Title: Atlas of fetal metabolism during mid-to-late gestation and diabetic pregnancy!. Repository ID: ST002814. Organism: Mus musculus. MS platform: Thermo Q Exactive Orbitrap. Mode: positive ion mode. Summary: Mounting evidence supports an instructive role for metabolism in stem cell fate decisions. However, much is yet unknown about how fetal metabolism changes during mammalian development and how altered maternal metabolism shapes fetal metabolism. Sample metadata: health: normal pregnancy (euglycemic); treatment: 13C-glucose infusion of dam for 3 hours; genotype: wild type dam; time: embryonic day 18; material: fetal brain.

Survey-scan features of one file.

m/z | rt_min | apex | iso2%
119.0856 | 26.57 | 4.4e3 | -
285.1798 | 26.57 | 3.7e3 | -
194.1539 | 26.63 | 4.9e3 | -
382.0396 | 26.63 | 3.8e3 | -
186.2214 | 26.69 | 3.8e4 | -
171.1199 | 26.69 | 7.3e3 | -
104.0990 | 26.75 | 7.4e3 | -
166.0497 | 26.75 | 4.1e3 | -
226.1592 | 26.75 | 3.9e3 | -
113.0599 | 26.75 | 3.8e3 | -
260.1486 | 26.75 | 3.8e3 | -
326.2065 | 26.75 | 3.6e3 | -
208.9344 | 26.75 | 3.6e3 | -
243.1950 | 26.87 | 4.1e3 | -
240.1353 | 26.87 | 4.0e3 | -
268.1535 | 26.93 | 5.3e3 | -
150.0760 | 26.93 | 4.4e3 | -
220.1771 | 26.93 | 4.3e3 | -
171.1238 | 26.93 | 4.3e3 | -
199.0965 | 26.93 | 4.1e3 | -
238.1992 | 26.93 | 3.8e3 | -
240.1225 | 26.99 | 4.0e3 | -
570.4559 | 26.99 | 4.0e3 | -
174.0758 | 26.99 | 3.8e3 | -
294.1327 | 26.99 | 3.8e3 | -
245.2102 | 27.05 | 4.2e3 | -
170.0810 | 27.05 | 4.1e3 | -
212.0570 | 27.10 | 1.9e4 | -
171.1200 | 27.10 | 7.1e3 | -
331.1727 | 27.16 | 4.4e3 | -
159.0650 | 27.16 | 3.6e3 | -
212.1739 | 27.22 | 4.0e4 | -
167.0814 | 27.22 | 4.4e3 | -
254.1493 | 27.22 | 4.0e3 | -
421.1993 | 27.28 | 3.8e3 | -
316.2837 | 27.34 | 3.7e3 | -
512.4141 | 27.34 | 3.5e3 | -
179.1063 | 27.46 | 3.6e3 | -
212.0579 | 27.51 | 3.1e4 | -
433.0410 | 27.51 | 4.4e3 | -
212.0609 | 27.57 | 4.9e4 | -
212.0137 | 27.57 | 4.3e4 | -
212.0747 | 27.57 | 1.1e4 | -
216.2319 | 27.57 | 4.4e3 | -
241.2159 | 27.57 | 3.7e3 | -
212.0521 | 27.63 | 1.2e4 | -
164.1279 | 27.63 | 3.6e3 | -
